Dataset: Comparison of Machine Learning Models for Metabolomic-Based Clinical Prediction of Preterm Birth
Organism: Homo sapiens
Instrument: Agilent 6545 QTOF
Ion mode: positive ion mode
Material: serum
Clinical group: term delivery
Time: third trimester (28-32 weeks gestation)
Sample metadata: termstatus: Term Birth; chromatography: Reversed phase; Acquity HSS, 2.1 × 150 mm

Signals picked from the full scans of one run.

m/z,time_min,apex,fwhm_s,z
471.144,8.86,5.4e2,3,-
234.089,8.86,5.3e2,3,-
291.193,8.86,4.5e2,15,-
274.180,8.89,6.7e2,5,-
651.428,8.89,1.4e3,11,1
449.213,8.90,6.0e2,5,-
325.161,8.92,1.8e3,4,1
363.177,8.92,6.8e2,5,-
267.193,8.92,5.7e2,3,-
247.167,8.92,2.4e3,5,1
319.187,8.92,1.9e3,11,1
296.162,8.92,1.1e3,5,-
317.171,8.92,7.3e2,6,-
607.401,8.93,1.9e3,11,1
271.087,8.93,1.1e3,4,-
276.195,8.93,8.4e2,4,-
267.157,8.93,5.0e2,6,-
273.082,8.93,4.3e2,3,-
251.198,8.93,1.6e3,5,-
569.328,8.93,1.3e3,2,1
244.129,8.93,6.3e2,5,-
285.107,8.93,6.2e2,2,-
351.177,8.93,6.0e2,5,-
411.205,8.94,1.8e3,3,1
341.156,8.94,1.1e3,6,-
140.068,8.94,9.4e2,4,-
285.146,8.94,6.7e2,3,-
90.976,8.94,4.8e2,9,-
289.138,8.94,4.7e2,2,-
254.083,8.94,4.3e2,3,-
306.206,8.94,4.3e2,3,-
295.112,8.94,4.1e2,5,-
203.103,8.94,4.1e2,2,-
323.146,8.94,2.5e3,8,1
299.081,8.94,1.8e3,5,-
238.111,8.94,1.0e3,4,-
281.209,8.94,9.0e2,4,-
197.084,8.94,8.9e2,4,-
297.110,8.94,6.9e2,4,-
333.166,8.94,4.7e2,3,-
409.216,8.94,4.6e2,2,-
313.234,8.94,4.5e2,3,-
323.182,8.94,4.5e2,6,-
278.209,8.95,1.2e3,6,-
380.255,8.95,6.2e2,8,-
353.192,8.95,5.7e2,3,-
465.245,8.95,4.0e2,2,-
241.178,8.96,2.6e3,4,-
420.259,8.96,6.2e2,2,-
520.321,8.96,5.5e2,15,-
602.446,8.96,4.3e2,11,-
209.190,8.98,1.5e3,4,-
395.230,8.98,1.1e3,4,-
191.179,8.98,6.2e2,7,-
330.336,8.98,4.6e2,6,-
303.192,8.98,4.2e2,6,-
261.145,8.98,5.5e2,4,-
281.138,8.98,4.0e2,3,-
514.315,8.99,9.6e2,4,1
227.083,8.99,7.1e2,5,-
112.956,8.99,4.6e2,101,-
135.081,8.99,4.4e2,2,-
234.149,8.99,2.1e3,4,-
851.395,8.99,1.7e3,2,1
119.086,8.99,1.2e3,4,-
81.521,8.99,8.0e2,67,-
494.253,9.00,1.1e3,3,1
188.143,9.00,5.9e2,3,-
558.420,9.00,5.8e2,12,-
440.201,9.01,6.5e2,5,-
253.631,9.02,9.8e2,5,-
285.203,9.02,5.4e2,3,-
295.189,9.02,1.3e3,4,-
187.586,9.02,7.2e2,4,-
476.796,9.02,5.9e2,12,-
298.177,9.03,4.3e2,3,-
490.289,9.03,1.2e3,4,-
297.239,9.03,5.5e2,4,-
255.193,9.03,5.2e2,4,-
321.202,9.03,4.2e2,14,-
563.375,9.04,2.5e3,10,1
498.308,9.04,7.1e2,12,-
569.328,9.04,6.0e2,4,-
186.186,9.05,6.5e2,4,-
212.201,9.06,4.6e2,3,-
224.143,9.06,1.0e3,3,-
239.162,9.06,6.9e2,3,-
121.088,9.08,1.1e3,5,-
476.295,9.08,1.1e3,13,-
335.218,9.08,6.1e2,13,-
547.344,9.09,8.9e2,7,1
619.401,9.09,7.3e2,8,-
122.097,9.09,1.3e3,6,-
275.161,9.09,7.3e2,5,-
520.352,9.09,6.6e2,11,-
279.192,9.10,9.5e2,8,-
265.572,9.10,6.4e2,11,-
514.393,9.10,5.7e2,11,-
473.817,9.10,4.9e2,12,-
269.078,9.10,4.6e2,2,-
405.224,9.10,4.4e2,2,-
454.282,9.11,1.3e3,12,2
451.163,9.11,1.8e3,9,-
251.163,9.11,8.2e2,4,-
495.127,9.11,5.9e2,10,-
274.180,9.12,6.8e2,4,-
474.148,9.12,4.8e2,8,-
279.156,9.12,4.5e2,7,-
323.146,9.13,1.8e3,5,-
307.224,9.13,1.0e3,6,-
191.163,9.13,6.4e2,6,-
292.191,9.13,4.6e2,6,-
276.195,9.14,2.9e3,4,1
473.146,9.14,2.1e3,9,-
497.271,9.14,4.3e2,3,-
198.602,9.15,7.7e2,3,-
286.086,9.15,5.2e2,10,-
429.791,9.16,6.8e2,13,-
329.208,9.16,6.0e2,7,-
451.804,9.16,5.7e2,13,-
255.157,9.16,4.7e2,5,-
411.198,9.16,6.1e2,10,-
432.269,9.17,1.6e3,13,-
518.323,9.18,1.2e3,5,-
425.214,9.18,6.9e2,5,-
432.770,9.20,7.1e2,13,-
512.216,9.20,4.2e2,3,-
495.189,9.20,5.7e2,6,-
722.464,9.20,5.1e2,7,-
365.171,9.21,1.5e3,4,1
242.117,9.21,1.2e3,3,-
324.141,9.21,7.8e2,4,-
542.324,9.21,5.4e2,4,-
470.368,9.21,4.5e2,9,-
445.279,9.21,1.1e3,3,1
293.208,9.21,7.0e2,9,-
235.167,9.21,6.9e2,12,-
427.268,9.21,4.7e2,3,-
797.521,9.22,4.5e2,13,-
319.187,9.22,1.6e3,4,-
593.368,9.24,4.9e2,13,-
407.778,9.24,5.9e2,9,-
511.286,9.25,7.3e2,5,-
397.255,9.25,8.2e2,4,-
278.176,9.25,4.9e2,3,-
410.256,9.26,1.6e3,13,2
439.230,9.26,1.6e3,3,1
244.227,9.27,6.6e2,3,-
388.243,9.29,1.5e3,11,-
153.591,9.29,4.6e2,3,-
219.175,9.29,4.3e2,4,-
305.208,9.29,1.8e3,4,1
571.355,9.29,6.0e2,14,2
191.179,9.29,4.7e2,4,-
279.098,9.30,1.7e3,4,1
325.198,9.30,1.2e3,4,-
753.495,9.30,9.2e2,12,1
388.744,9.31,5.9e2,13,-
239.162,9.31,4.1e2,2,-
679.459,9.34,2.5e3,7,1
431.297,9.34,1.6e3,7,1
279.156,9.34,5.9e2,6,-
267.193,9.34,4.4e2,3,-
494.323,9.35,2.5e3,7,1
516.305,9.35,7.6e2,8,-
546.863,9.35,4.2e2,9,-
549.341,9.36,9.0e2,13,-
70.991,9.36,1.1e3,196,-
383.166,9.36,6.3e2,6,-
709.469,9.37,1.8e3,11,1
266.639,9.37,7.9e2,5,2
365.171,9.37,1.1e3,4,-
527.329,9.38,1.2e3,12,2
524.851,9.38,5.6e2,13,-
366.230,9.39,5.1e2,10,-
549.844,9.39,5.1e2,12,-
353.228,9.39,6.8e2,5,-
170.097,9.40,5.7e2,4,-
415.210,9.40,4.7e2,10,-
143.959,9.42,4.6e2,43,-
57.069,9.42,6.0e2,5,-
439.265,9.42,5.0e2,4,-
298.177,9.43,2.2e3,3,1
439.229,9.43,1.5e3,3,1
291.156,9.43,1.2e3,3,-
573.365,9.43,8.3e2,3,1
227.101,9.43,6.3e2,4,-
231.174,9.43,5.5e2,4,-
366.164,9.43,2.4e3,3,1
336.195,9.43,2.0e3,3,2
401.174,9.43,2.0e3,4,1
259.168,9.43,1.9e3,7,1
551.383,9.43,1.2e3,2,1
178.088,9.43,1.0e3,5,-
228.101,9.43,7.9e2,4,-
258.080,9.43,7.2e2,4,-
421.117,9.43,6.7e2,3,-
453.276,9.43,5.8e2,2,-
220.133,9.44,1.5e3,3,-
329.207,9.44,1.3e3,5,-
217.159,9.44,1.1e3,3,-
234.185,9.44,5.9e2,5,-
277.177,9.44,4.9e2,3,-
434.149,9.44,4.7e2,3,-
299.106,9.44,4.2e2,4,-
360.147,9.45,6.9e2,4,-
157.575,9.45,5.7e2,4,-
418.163,9.45,5.4e2,5,-
315.681,9.45,5.2e2,2,-
367.208,9.45,9.1e2,4,-
332.331,9.45,6.2e2,6,-
325.176,9.45,5.3e2,5,-
665.443,9.46,2.6e3,10,1
305.208,9.46,1.4e3,14,-
485.145,9.46,1.1e3,3,-
505.315,9.46,1.5e3,13,2
478.292,9.46,5.5e2,4,-
503.339,9.46,5.2e2,14,-
337.104,9.48,2.4e3,4,1
502.838,9.48,6.4e2,13,-
660.487,9.48,5.3e2,10,-
321.202,9.49,4.3e2,21,-
295.188,9.50,9.7e2,6,-
371.115,9.50,5.3e2,4,-
483.303,9.50,2.2e3,11,2
387.271,9.50,4.3e2,5,-
249.183,9.51,2.7e3,5,-
359.219,9.51,2.2e3,4,1
215.582,9.51,7.2e2,4,-
277.177,9.51,4.5e2,10,-
332.138,9.51,1.3e3,4,-
279.156,9.52,1.0e3,9,-
310.156,9.52,7.2e2,3,-
334.136,9.52,4.6e2,4,-
480.825,9.52,9.6e2,12,2
319.225,9.52,8.5e2,8,-
317.172,9.52,7.7e2,4,-
350.127,9.52,4.3e2,3,-
90.976,9.52,4.1e2,7,-
341.208,9.53,5.8e2,5,-
616.461,9.55,6.2e2,10,-
209.154,9.56,7.1e2,4,-
200.201,9.56,6.7e2,3,-
482.323,9.56,8.0e2,5,-
357.278,9.56,6.3e2,3,-
459.314,9.57,5.4e2,13,-
383.166,9.58,6.2e2,5,-
566.320,9.58,4.6e2,4,-
544.338,9.58,1.5e3,4,1
461.791,9.58,1.1e3,12,2
458.812,9.59,1.1e3,11,-
622.389,9.59,5.8e2,13,-
291.647,9.59,5.6e2,4,-
461.290,9.61,2.3e3,11,-
284.331,9.61,1.7e3,10,-
450.298,9.61,4.7e2,10,-
157.083,9.62,8.1e2,23,-
250.180,9.62,7.1e2,18,-
168.577,9.62,6.4e2,3,-
481.276,9.62,4.8e2,4,-
600.877,9.62,4.7e2,13,-
285.101,9.62,4.6e2,3,-
526.305,9.63,2.5e3,7,-
311.127,9.63,4.9e2,5,-
313.096,9.63,7.9e2,4,-
485.310,9.63,6.9e2,6,-
453.245,9.64,2.6e3,3,1
439.276,9.64,2.4e3,12,-
359.218,9.64,9.3e2,3,-
436.799,9.64,9.0e2,12,-
258.623,9.64,8.9e2,4,-
335.218,9.64,7.2e2,6,-
677.443,9.64,4.5e2,7,-
367.208,9.64,4.2e2,3,-
500.274,9.64,1.5e3,4,1
363.177,9.64,6.6e2,4,-
252.127,9.64,4.4e2,3,-
527.308,9.64,4.4e2,7,-
291.231,9.65,1.7e3,4,1
179.107,9.65,1.2e3,4,-
572.436,9.65,6.7e2,10,-
439.778,9.66,1.1e3,11,-
600.376,9.66,6.6e2,11,-
123.044,9.66,6.2e2,3,-
235.169,9.66,5.4e2,4,-
425.214,9.66,4.2e2,14,-
605.386,9.66,6.6e2,6,-
597.898,9.66,4.0e2,12,-
270.623,9.67,5.7e2,3,-
502.292,9.67,2.3e3,3,1
524.274,9.67,6.4e2,3,-
111.020,9.67,4.4e2,14,-
271.137,9.68,6.2e2,6,-
855.562,9.68,4.4e2,11,-
437.300,9.68,5.2e2,12,-
293.150,9.68,5.0e2,3,-
347.218,9.69,8.5e2,6,-
275.161,9.69,4.1e2,3,-
578.363,9.70,9.2e2,15,-
575.885,9.71,4.8e2,15,-
271.658,9.71,4.5e2,5,-
287.131,9.71,1.3e3,5,1
200.201,9.71,1.1e3,4,-
590.320,9.71,8.1e2,3,-
568.337,9.72,1.2e3,5,1
558.293,9.72,5.1e2,3,-
548.299,9.72,4.8e2,4,2
539.313,9.72,2.4e3,4,2
610.307,9.72,1.7e3,3,1
550.303,9.72,4.4e2,3,-
546.796,9.72,4.2e2,4,2
288.633,9.73,1.8e3,5,2
604.291,9.73,1.1e3,5,1
287.633,9.73,1.0e3,5,2
289.632,9.73,7.7e2,6,2
619.256,9.73,6.1e2,5,-
600.278,9.73,4.8e2,5,-
801.985,9.73,4.2e2,2,-
627.297,9.73,1.2e3,4,1
811.537,9.73,8.4e2,10,1
448.290,9.73,4.8e2,3,-
140.068,9.74,1.9e3,5,-
578.865,9.74,6.5e2,13,-
551.312,9.74,5.7e2,4,2
299.219,9.74,6.1e2,5,-
291.647,9.76,2.1e3,5,2
414.786,9.76,9.2e2,12,-
326.377,9.77,1.1e3,5,-
417.263,9.77,2.5e3,13,2
556.851,9.77,8.2e2,12,-
236.222,9.77,7.8e2,4,-
553.872,9.77,6.9e2,13,2
233.192,9.77,4.5e2,4,-
339.192,9.78,5.4e2,4,-
307.166,9.79,1.4e3,4,1
219.196,9.79,1.3e3,4,-
528.409,9.79,4.9e2,10,-
273.110,9.79,2.6e3,4,1
556.350,9.79,1.3e3,13,-
327.213,9.79,6.9e2,4,-
325.176,9.79,5.8e2,4,-
255.175,9.79,5.6e2,3,-
411.270,9.80,1.4e3,3,1
533.365,9.80,2.7e3,9,1
291.193,9.81,8.4e2,8,-
347.160,9.82,1.2e3,4,-
352.199,9.82,6.1e2,4,-
767.511,9.82,1.6e3,11,-
454.291,9.82,5.5e2,4,-
202.591,9.83,4.6e2,3,-
531.859,9.83,9.1e2,10,-
347.181,9.83,5.0e2,5,-
279.195,9.84,1.3e3,4,-
391.164,9.84,6.6e2,3,-
263.198,9.85,7.9e2,5,-
768.514,9.85,5.3e2,12,-
395.250,9.85,1.9e3,11,2
311.146,9.85,4.0e2,10,-
534.337,9.86,1.7e3,13,1
737.500,9.86,1.3e3,7,1
532.361,9.87,5.2e2,13,-
89.008,9.87,4.2e2,39,-
92.503,9.88,4.8e2,18,-
512.825,9.88,1.2e3,13,-
534.838,9.88,9.5e2,12,2
501.333,9.88,4.8e2,7,-
339.213,9.90,6.9e2,5,-
267.647,9.90,1.8e3,4,2
510.347,9.91,6.3e2,13,-
651.409,9.91,4.5e2,12,-
513.326,9.91,4.2e2,11,-
518.320,9.92,2.6e3,5,1
724.488,9.92,7.9e2,11,-
373.237,9.93,5.7e2,13,-
509.846,9.93,1.2e3,12,-
91.007,9.94,7.7e2,159,-
512.324,9.94,2.5e3,12,-
723.485,9.94,2.4e3,10,-
368.218,9.94,6.3e2,4,-
317.208,9.94,5.4e2,9,-
381.224,9.94,5.4e2,7,-
236.095,9.94,5.4e2,4,-
274.180,9.95,1.8e3,4,1
315.195,9.95,1.5e3,3,1
197.594,9.95,9.7e2,4,-
218.106,9.95,8.1e2,4,-
337.176,9.95,4.6e2,3,-
275.161,9.95,4.1e2,2,-
400.125,9.95,1.1e3,4,-
165.054,9.95,6.8e2,5,-
718.529,9.95,5.6e2,9,-
435.134,9.95,4.9e2,3,-
402.122,9.95,4.8e2,2,-
162.100,9.95,4.2e2,2,-
451.265,9.95,4.1e2,4,-
393.158,9.96,2.5e3,4,1
194.593,9.96,2.2e3,5,2
349.168,9.96,1.0e3,3,2
332.138,9.96,9.5e2,4,-
186.090,9.96,8.9e2,4,-
